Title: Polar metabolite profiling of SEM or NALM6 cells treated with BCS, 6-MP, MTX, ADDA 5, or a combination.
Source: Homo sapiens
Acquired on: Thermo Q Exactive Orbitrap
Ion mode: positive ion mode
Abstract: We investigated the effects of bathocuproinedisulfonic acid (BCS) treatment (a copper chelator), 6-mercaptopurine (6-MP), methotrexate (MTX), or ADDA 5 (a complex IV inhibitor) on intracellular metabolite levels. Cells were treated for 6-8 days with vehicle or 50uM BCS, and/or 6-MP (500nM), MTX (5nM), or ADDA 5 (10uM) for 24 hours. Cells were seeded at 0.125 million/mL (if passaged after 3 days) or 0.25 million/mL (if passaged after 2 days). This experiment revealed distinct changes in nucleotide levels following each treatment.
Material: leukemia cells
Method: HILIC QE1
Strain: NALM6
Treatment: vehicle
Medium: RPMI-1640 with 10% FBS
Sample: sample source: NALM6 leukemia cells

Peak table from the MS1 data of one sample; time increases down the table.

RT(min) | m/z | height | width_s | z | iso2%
14.47 | 178.071 | 4.6e4 | 33 | - | -
14.47 | 72.044 | 4.2e4 | 20 | - | -
14.47 | 159.168 | 4.2e4 | 23 | - | -
14.47 | 204.170 | 4.1e4 | 8 | - | -
14.47 | 118.090 | 3.9e4 | 10 | - | -
14.47 | 329.061 | 3.9e4 | 38 | - | -
14.47 | 709.790 | 3.8e4 | 33 | - | -
14.47 | 184.108 | 3.8e4 | 21 | - | -
14.47 | 180.174 | 3.7e4 | 10 | - | -
14.47 | 314.196 | 3.5e4 | 10 | - | -
14.47 | 137.034 | 3.4e4 | 29 | - | -
14.47 | 190.034 | 3.2e4 | 33 | - | -
14.50 | 75.055 | 8.2e5 | 18 | - | -
14.50 | 88.076 | 4.6e5 | 18 | - | -
14.50 | 120.065 | 3.0e5 | 20 | - | -
14.50 | 72.081 | 1.9e5 | 18 | - | -
14.50 | 100.112 | 1.8e5 | 20 | - | -
14.50 | 88.112 | 7.8e4 | 26 | - | -
14.50 | 172.097 | 3.8e4 | 29 | - | -
14.53 | 188.175 | 3.0e5 | 108 | 1 | -
14.53 | 157.170 | 2.7e5 | 80 | - | -
14.53 | 566.016 | 6.0e4 | 20 | - | -
14.53 | 300.217 | 3.7e4 | 33 | - | -
14.53 | 485.219 | 3.4e4 | 7 | - | -
14.55 | 523.997 | 4.6e4 | 59 | - | -
14.55 | 364.023 | 3.6e4 | 39 | - | -
14.58 | 118.122 | 3.4e4 | 29 | - | -
14.61 | 89.107 | 1.4e5 | 25 | - | -
14.61 | 135.101 | 1.4e5 | 20 | - | -
14.61 | 302.244 | 9.3e4 | 25 | - | -
14.61 | 88.021 | 4.9e4 | 52 | - | -
14.64 | 102.128 | 2.4e5 | 18 | - | -
14.64 | 173.092 | 7.6e4 | 49 | - | -
14.64 | 128.107 | 3.9e4 | 36 | - | -
14.64 | 100.039 | 3.7e4 | 62 | - | -
14.64 | 174.112 | 3.7e4 | 78 | - | -
14.64 | 363.010 | 3.5e4 | 62 | - | -
14.64 | 97.076 | 3.3e4 | 10 | - | -
14.64 | 322.031 | 3.3e4 | 13 | - | -
14.64 | 255.100 | 3.2e4 | 16 | - | -
14.69 | 159.076 | 1.3e5 | 41 | - | -
14.69 | 286.248 | 8.1e4 | 18 | - | -
14.69 | 525.280 | 5.0e4 | 93 | - | -
14.69 | 216.086 | 4.6e4 | 100 | - | -
14.69 | 186.039 | 4.1e4 | 41 | - | -
14.69 | 115.086 | 4.0e4 | 15 | - | -
14.69 | 266.172 | 3.9e4 | 41 | - | -
14.69 | 182.045 | 3.6e4 | 46 | - | -
14.69 | 473.264 | 3.5e4 | 13 | - | -
14.72 | 507.260 | 4.7e4 | 41 | - | -
14.72 | 452.880 | 3.6e4 | 23 | - | -
14.72 | 193.122 | 3.2e4 | 10 | - | -
14.75 | 126.066 | 3.4e4 | 15 | - | -
14.77 | 98.071 | 3.6e5 | 15 | - | -
14.77 | 99.079 | 1.8e5 | 8 | - | -
14.77 | 100.063 | 8.2e4 | 13 | - | -
14.77 | 164.930 | 4.8e4 | 69 | - | -
14.77 | 219.174 | 3.5e4 | 18 | - | -
14.86 | 176.139 | 2.0e5 | 52 | - | -
14.86 | 184.133 | 5.6e4 | 46 | - | -
14.86 | 104.107 | 4.6e4 | 78 | - | -
14.86 | 140.107 | 4.2e4 | 25 | - | -
14.86 | 354.151 | 3.8e4 | 24 | - | -
14.86 | 149.059 | 3.6e4 | 42 | - | -
14.86 | 180.029 | 3.5e4 | 77 | - | -
14.86 | 446.980 | 3.5e4 | 13 | - | -
14.88 | 409.072 | 8.2e5 | 16 | 1 | -
14.88 | 156.077 | 4.9e5 | 72 | - | -
14.88 | 414.027 | 2.5e5 | 18 | - | -
14.88 | 119.085 | 2.2e5 | 80 | - | -
14.88 | 436.009 | 1.2e5 | 16 | - | -
14.88 | 302.243 | 1.1e5 | 47 | - | -
14.88 | 358.367 | 6.9e4 | 132 | - | -
14.88 | 184.060 | 5.0e4 | 131 | - | -
14.88 | 178.071 | 4.8e4 | 85 | - | -
14.88 | 236.123 | 4.6e4 | 29 | - | -
14.88 | 159.168 | 4.6e4 | 16 | - | -
14.88 | 234.917 | 4.5e4 | 41 | - | -
14.88 | 144.102 | 4.1e4 | 44 | - | -
14.88 | 155.127 | 4.0e4 | 10 | - | -
14.88 | 237.169 | 3.7e4 | 29 | - | -
14.88 | 273.253 | 3.6e4 | 29 | - | -
14.88 | 172.169 | 3.3e4 | 26 | - | -
14.88 | 227.066 | 3.3e4 | 44 | - | -
14.88 | 205.081 | 3.2e4 | 18 | - | -
14.91 | 734.982 | 1.2e5 | 23 | 1 | -
14.91 | 118.079 | 1.2e5 | 77 | - | -
14.91 | 428.384 | 1.1e5 | 113 | - | -
14.91 | 355.154 | 8.6e4 | 49 | - | -
14.91 | 508.003 | 7.2e4 | 164 | - | -
14.91 | 180.109 | 5.5e4 | 20 | - | -
14.91 | 452.246 | 5.3e4 | 155 | - | -
14.91 | 548.228 | 4.9e4 | 103 | - | -
14.91 | 272.185 | 4.8e4 | 36 | - | -
14.91 | 206.055 | 4.5e4 | 98 | - | -
14.91 | 167.034 | 4.4e4 | 16 | - | -
14.91 | 393.947 | 4.3e4 | 29 | - | -
14.91 | 140.070 | 4.1e4 | 85 | - | -
14.91 | 158.081 | 4.1e4 | 54 | - | -
14.91 | 215.223 | 4.0e4 | 26 | - | -
14.91 | 151.021 | 3.9e4 | 49 | - | -
14.91 | 176.082 | 3.9e4 | 98 | - | -
14.91 | 182.077 | 3.8e4 | 33 | - | -
14.91 | 140.045 | 3.6e4 | 23 | - | -
14.91 | 193.133 | 3.5e4 | 36 | - | -
14.91 | 171.040 | 3.5e4 | 28 | - | -
14.91 | 218.066 | 3.4e4 | 51 | - | -
14.94 | 444.379 | 2.1e5 | 108 | - | -
14.94 | 327.139 | 1.8e5 | 36 | - | -
14.94 | 449.337 | 1.1e5 | 111 | - | -
14.94 | 172.024 | 5.9e4 | 149 | - | -
14.94 | 211.071 | 5.1e4 | 173 | - | -
14.94 | 157.061 | 4.3e4 | 73 | - | -
14.94 | 208.045 | 3.7e4 | 62 | - | -
14.94 | 204.170 | 3.3e4 | 28 | - | -
14.96 | 368.164 | 6.7e4 | 150 | - | -
14.96 | 367.093 | 6.2e4 | 110 | - | -
14.96 | 221.076 | 4.1e4 | 70 | - | -
14.96 | 384.159 | 3.4e4 | 8 | - | -
15.02 | 197.092 | 5.0e4 | 92 | - | -
15.02 | 123.091 | 4.5e4 | 114 | - | -
15.02 | 118.082 | 4.2e4 | 55 | - | -
15.02 | 209.153 | 3.7e4 | 37 | - | -
15.02 | 300.216 | 3.3e4 | 8 | - | -
15.05 | 286.248 | 9.0e4 | 67 | - | -
15.05 | 412.389 | 8.6e4 | 110 | - | -
15.05 | 230.027 | 6.7e4 | 83 | - | -
15.05 | 456.231 | 6.1e4 | 114 | - | -
15.05 | 206.113 | 5.8e4 | 28 | - | -
15.05 | 135.055 | 5.2e4 | 100 | - | -
15.05 | 315.174 | 4.5e4 | 52 | - | -
15.05 | 225.196 | 3.7e4 | 52 | - | -
15.05 | 180.174 | 3.3e4 | 18 | - | -
15.07 | 101.071 | 5.5e5 | 51 | - | -
15.07 | 435.219 | 2.1e5 | 113 | - | -
15.07 | 270.148 | 1.2e5 | 88 | - | -
15.07 | 424.966 | 9.7e4 | 18 | - | -
15.07 | 343.147 | 7.0e4 | 85 | - | -
15.07 | 709.791 | 6.0e4 | 28 | - | -
15.07 | 445.383 | 5.9e4 | 95 | - | -
15.07 | 132.065 | 4.6e4 | 200 | - | -
15.07 | 166.086 | 4.4e4 | 80 | - | -
15.07 | 537.190 | 4.2e4 | 51 | - | -
15.07 | 314.196 | 3.8e4 | 10 | - | -
15.07 | 245.194 | 3.8e4 | 49 | - | -
15.07 | 543.269 | 3.7e4 | 28 | - | -
15.07 | 177.127 | 3.5e4 | 39 | - | -
15.07 | 164.034 | 3.5e4 | 23 | - | -
15.07 | 326.105 | 3.4e4 | 11 | - | -
15.07 | 169.086 | 3.3e4 | 42 | - | -
15.07 | 284.196 | 3.2e4 | 31 | - | -
15.07 | 190.034 | 3.2e4 | 18 | - | -
15.10 | 226.159 | 4.7e4 | 126 | - | -
15.10 | 205.060 | 4.1e4 | 72 | - | -
15.10 | 113.034 | 4.1e4 | 82 | - | -
15.10 | 183.040 | 3.7e4 | 34 | - | -
15.15 | 450.930 | 1.1e5 | 18 | - | -
15.15 | 189.196 | 4.7e4 | 160 | - | -
15.15 | 192.076 | 4.2e4 | 11 | - | -
15.15 | 170.045 | 4.2e4 | 47 | - | -
15.15 | 169.133 | 4.0e4 | 54 | - | -
15.15 | 441.270 | 3.4e4 | 13 | - | -
15.15 | 242.065 | 3.3e4 | 24 | - | -
15.18 | 518.256 | 2.9e5 | 113 | 1 | -
15.18 | 438.220 | 1.8e5 | 106 | 1 | -
15.18 | 462.361 | 4.2e4 | 46 | - | -
15.18 | 485.219 | 3.4e4 | 42 | - | -
15.21 | 456.938 | 4.9e5 | 24 | 1 | 9
15.21 | 430.001 | 4.3e5 | 21 | 1 | 8
15.21 | 434.956 | 1.6e5 | 18 | - | -
15.21 | 478.920 | 9.8e4 | 24 | - | -
15.21 | 472.912 | 8.0e4 | 24 | - | -
15.21 | 384.158 | 3.9e4 | 16 | - | -
15.21 | 846.922 | 3.5e4 | 11 | - | -
15.24 | 868.905 | 6.1e4 | 13 | - | -
15.26 | 672.871 | 3.9e4 | 18 | - | -
15.29 | 165.073 | 3.8e4 | 13 | - | -
15.32 | 370.168 | 1.3e5 | 100 | - | -
15.32 | 305.141 | 5.8e4 | 108 | - | -
15.32 | 507.260 | 4.6e4 | 90 | - | -
15.32 | 72.044 | 4.1e4 | 108 | - | -
15.32 | 178.061 | 3.3e4 | 23 | - | -
15.32 | 397.202 | 3.3e4 | 23 | - | -
15.34 | 236.124 | 3.3e4 | 20 | - | -
15.37 | 119.085 | 2.3e5 | 7 | - | -
15.37 | 261.121 | 3.3e4 | 34 | - | -
15.40 | 503.230 | 8.1e4 | 91 | - | -
15.40 | 237.169 | 4.6e4 | 92 | - | -
15.40 | 134.056 | 4.5e4 | 21 | - | -
15.40 | 192.076 | 4.2e4 | 33 | - | -
15.40 | 167.034 | 4.0e4 | 16 | - | -
15.40 | 709.790 | 3.9e4 | 15 | - | -
15.40 | 364.023 | 3.7e4 | 29 | - | -
15.43 | 116.045 | 9.9e4 | 49 | - | -
15.43 | 180.109 | 4.7e4 | 26 | - | -
15.43 | 100.039 | 4.2e4 | 98 | - | -
15.43 | 130.159 | 3.8e4 | 28 | - | -
15.45 | 117.113 | 5.6e4 | 69 | - | -
15.45 | 174.998 | 3.8e4 | 16 | - | -
15.45 | 126.066 | 3.7e4 | 29 | - | -
15.45 | 208.169 | 3.7e4 | 34 | - | -
15.45 | 167.106 | 3.4e4 | 15 | - | -
15.48 | 168.029 | 4.1e4 | 43 | - | -
15.48 | 190.034 | 3.3e4 | 29 | - | -
15.48 | 231.097 | 3.2e4 | 16 | - | -
15.51 | 245.194 | 3.9e4 | 31 | - | -
15.51 | 230.066 | 3.7e4 | 16 | - | -
15.51 | 182.009 | 3.6e4 | 36 | - | -
15.56 | 749.993 | 1.6e5 | 29 | 1 | 24
15.56 | 88.021 | 4.6e4 | 114 | - | -
15.56 | 828.087 | 3.9e4 | 15 | - | -
15.56 | 354.152 | 3.7e4 | 38 | - | -
15.56 | 314.196 | 3.6e4 | 29 | - | -
15.59 | 119.085 | 2.3e5 | 15 | 1 | -
15.59 | 186.039 | 3.4e4 | 23 | - | -
15.64 | 710.077 | 7.7e4 | 60 | - | -
15.67 | 180.102 | 3.4e4 | 25 | - | -
15.70 | 118.090 | 4.2e4 | 26 | - | -
15.70 | 830.969 | 4.2e4 | 29 | - | -
15.70 | 446.981 | 4.0e4 | 10 | - | -
15.70 | 168.946 | 3.6e4 | 26 | - | -
15.70 | 326.105 | 3.6e4 | 11 | - | -
15.73 | 205.060 | 3.2e4 | 7 | - | -
15.75 | 364.023 | 3.9e4 | 44 | - | -
15.78 | 207.097 | 2.2e5 | 43 | - | -
15.78 | 225.196 | 4.4e4 | 28 | - | -
15.78 | 334.961 | 3.4e4 | 18 | - | -
15.81 | 299.073 | 3.7e4 | 31 | - | -
15.81 | 97.076 | 3.2e4 | 10 | - | -
15.81 | 176.082 | 3.2e4 | 15 | - | -
15.83 | 803.953 | 1.9e5 | 25 | 1 | 21
15.83 | 189.087 | 1.1e5 | 44 | - | -
15.83 | 145.108 | 3.9e4 | 44 | - | -
15.83 | 282.221 | 3.6e4 | 18 | - | -
15.83 | 242.065 | 3.2e4 | 16 | - | -
15.86 | 825.935 | 5.9e4 | 29 | - | -
15.86 | 128.107 | 4.6e4 | 69 | - | -
15.86 | 211.079 | 3.6e4 | 10 | - | -
15.86 | 240.142 | 3.6e4 | 8 | - | -
15.86 | 113.034 | 3.3e4 | 28 | - | -
15.89 | 621.443 | 6.2e4 | 16 | - | -
15.89 | 236.124 | 4.4e4 | 33 | - | -
15.89 | 218.066 | 4.1e4 | 15 | - | -
15.89 | 232.092 | 3.9e4 | 13 | - | -
15.89 | 174.997 | 3.7e4 | 11 | - | -
15.89 | 257.967 | 3.7e4 | 34 | - | -
15.92 | 343.147 | 4.1e4 | 20 | - | -
15.92 | 168.102 | 3.2e4 | 21 | - | -
15.92 | 172.060 | 3.1e4 | 10 | - | -
16.03 | 193.122 | 4.3e4 | 51 | - | -
16.03 | 136.075 | 4.2e4 | 142 | - | -
16.03 | 177.127 | 3.5e4 | 15 | - | -
16.05 | 118.090 | 4.4e4 | 11 | - | -
16.05 | 375.902 | 3.8e4 | 11 | - | -
16.05 | 537.083 | 3.7e4 | 11 | - | -
16.08 | 118.082 | 4.2e4 | 39 | - | -
16.08 | 180.174 | 3.7e4 | 33 | - | -
16.11 | 295.211 | 4.0e4 | 59 | - | -
16.11 | 250.177 | 3.6e4 | 26 | - | -
16.11 | 213.123 | 3.3e4 | 49 | - | -
16.13 | 237.108 | 7.7e4 | 52 | - | -
16.13 | 338.034 | 3.2e4 | 11 | - | -
16.19 | 240.142 | 4.1e4 | 16 | - | -
16.22 | 451.011 | 6.1e4 | 23 | - | -
16.22 | 163.075 | 4.9e4 | 57 | - | -
16.22 | 120.023 | 3.7e4 | 33 | - | -
16.22 | 167.034 | 3.6e4 | 31 | - | -
16.22 | 123.091 | 3.6e4 | 25 | - | -
16.22 | 204.065 | 3.6e4 | 13 | - | -
16.22 | 129.102 | 3.2e4 | 13 | - | -
16.24 | 219.097 | 4.9e4 | 29 | - | -
16.24 | 216.011 | 4.3e4 | 64 | - | -
16.24 | 205.060 | 4.1e4 | 10 | - | -
16.24 | 118.122 | 3.8e4 | 44 | - | -
16.24 | 158.986 | 3.4e4 | 10 | - | -
16.27 | 157.061 | 3.6e4 | 13 | - | -
16.27 | 206.055 | 3.4e4 | 28 | - | -
16.30 | 192.076 | 3.3e4 | 23 | - | -
16.33 | 222.112 | 3.6e4 | 23 | - | -
16.35 | 621.443 | 4.8e4 | 11 | - | -
16.35 | 118.090 | 4.8e4 | 28 | - | -
16.38 | 119.081 | 7.2e4 | 59 | - | -
16.38 | 448.232 | 5.3e4 | 146 | - | -
16.38 | 112.087 | 3.7e4 | 15 | - | -
16.41 | 151.021 | 4.9e4 | 77 | - | -
16.41 | 184.060 | 4.3e4 | 16 | - | -
16.41 | 177.127 | 3.5e4 | 20 | - | -
16.41 | 144.076 | 3.3e4 | 10 | - | -
16.43 | 709.791 | 8.4e4 | 20 | - | -
16.43 | 104.107 | 4.5e4 | 33 | - | -
16.43 | 236.164 | 3.9e4 | 47 | - | -
16.46 | 227.211 | 4.4e4 | 28 | - | -
16.49 | 425.955 | 1.2e5 | 18 | - | -
16.49 | 162.087 | 5.4e4 | 49 | - | -
16.49 | 193.122 | 3.8e4 | 52 | - | -
16.49 | 227.127 | 3.6e4 | 33 | - | -
16.49 | 314.195 | 3.6e4 | 18 | - | -
16.49 | 273.032 | 3.5e4 | 18 | - | -
16.52 | 421.000 | 3.3e5 | 20 | 1 | -
16.52 | 445.011 | 6.4e4 | 18 | - | -
16.52 | 621.318 | 4.7e4 | 26 | - | -
16.52 | 201.123 | 4.6e4 | 11 | - | -
16.52 | 173.117 | 4.5e4 | 29 | - | -
16.52 | 209.153 | 4.0e4 | 70 | - | -
16.52 | 215.139 | 3.9e4 | 20 | - | -
16.52 | 222.112 | 3.7e4 | 21 | - | -
16.52 | 252.144 | 3.5e4 | 11 | - | -
16.52 | 250.177 | 3.5e4 | 16 | - | -
16.52 | 172.169 | 3.4e4 | 52 | - | -
16.54 | 447.937 | 7.5e4 | 16 | - | -
16.54 | 338.341 | 4.4e4 | 164 | - | -
16.54 | 100.075 | 3.6e4 | 131 | - | -
16.54 | 278.903 | 3.5e4 | 20 | - | -
16.54 | 205.060 | 3.2e4 | 23 | - | -
16.60 | 174.997 | 3.3e4 | 13 | - | -
16.63 | 188.091 | 4.0e4 | 10 | - | -
16.63 | 182.009 | 3.6e4 | 8 | - | -
16.65 | 166.086 | 5.3e4 | 77 | - | -
16.65 | 172.060 | 4.4e4 | 26 | - | -
16.65 | 100.039 | 3.4e4 | 34 | - | -
16.68 | 173.136 | 4.5e4 | 23 | - | -
16.68 | 144.077 | 3.2e4 | 21 | - | -
16.74 | 176.103 | 2.2e5 | 49 | - | -
16.74 | 118.050 | 4.4e4 | 150 | - | -
16.76 | 419.113 | 5.6e4 | 162 | - | -
16.79 | 118.090 | 4.4e4 | 16 | - | -
16.79 | 396.162 | 4.1e4 | 25 | - | -
16.79 | 110.071 | 3.9e4 | 13 | - | -
16.79 | 311.114 | 3.9e4 | 11 | - | -
16.82 | 230.027 | 3.9e4 | 21 | - | -
16.82 | 377.984 | 3.7e4 | 21 | - | -
16.82 | 208.169 | 3.4e4 | 8 | - | -
16.84 | 72.044 | 3.7e4 | 33 | - | -
16.84 | 146.092 | 3.4e4 | 18 | - | -
16.87 | 115.086 | 3.5e4 | 25 | - | -
16.87 | 202.921 | 3.2e4 | 16 | - | -
16.90 | 177.087 | 2.7e5 | 43 | - | -
16.90 | 160.133 | 4.1e4 | 105 | - | -
16.90 | 352.971 | 3.5e4 | 18 | - | -
16.93 | 338.034 | 4.5e4 | 52 | - | -
16.93 | 427.166 | 4.2e4 | 28 | - | -
16.93 | 397.991 | 4.1e4 | 18 | - | -
16.93 | 157.061 | 4.0e4 | 23 | - | -
16.98 | 444.379 | 3.8e4 | 11 | - | -
17.01 | 199.169 | 4.1e4 | 43 | - | -
17.04 | 100.075 | 4.1e4 | 20 | - | -
17.04 | 76.059 | 3.6e4 | 15 | - | -
17.04 | 240.195 | 3.6e4 | 18 | - | -
17.06 | 710.363 | 5.6e4 | 26 | - | -
17.06 | 112.087 | 4.5e4 | 31 | - | -
17.06 | 248.091 | 4.1e4 | 51 | - | -
17.06 | 182.009 | 4.0e4 | 21 | - | -
17.06 | 173.136 | 3.7e4 | 13 | - | -
17.06 | 222.148 | 3.3e4 | 54 | - | -
17.09 | 250.177 | 4.1e4 | 23 | - | -
17.09 | 273.167 | 3.5e4 | 15 | - | -
17.09 | 262.143 | 3.2e4 | 10 | - | -
17.17 | 192.076 | 3.7e4 | 13 | - | -
17.17 | 195.138 | 3.4e4 | 10 | - | -
17.20 | 160.071 | 3.4e4 | 16 | - | -
17.20 | 204.065 | 3.4e4 | 13 | - | -
17.20 | 293.988 | 3.3e4 | 20 | - | -
17.23 | 209.063 | 4.0e4 | 13 | - | -
17.23 | 712.362 | 3.7e4 | 11 | - | -
17.25 | 208.169 | 4.5e4 | 16 | - | -
17.25 | 176.122 | 3.9e4 | 21 | - | -
17.28 | 96.044 | 4.8e4 | 208 | - | -
17.28 | 227.073 | 4.4e4 | 43 | - | -
17.28 | 118.090 | 3.7e4 | 8 | - | -
17.31 | 352.921 | 3.5e4 | 18 | - | -
17.36 | 117.138 | 4.9e4 | 155 | - | -
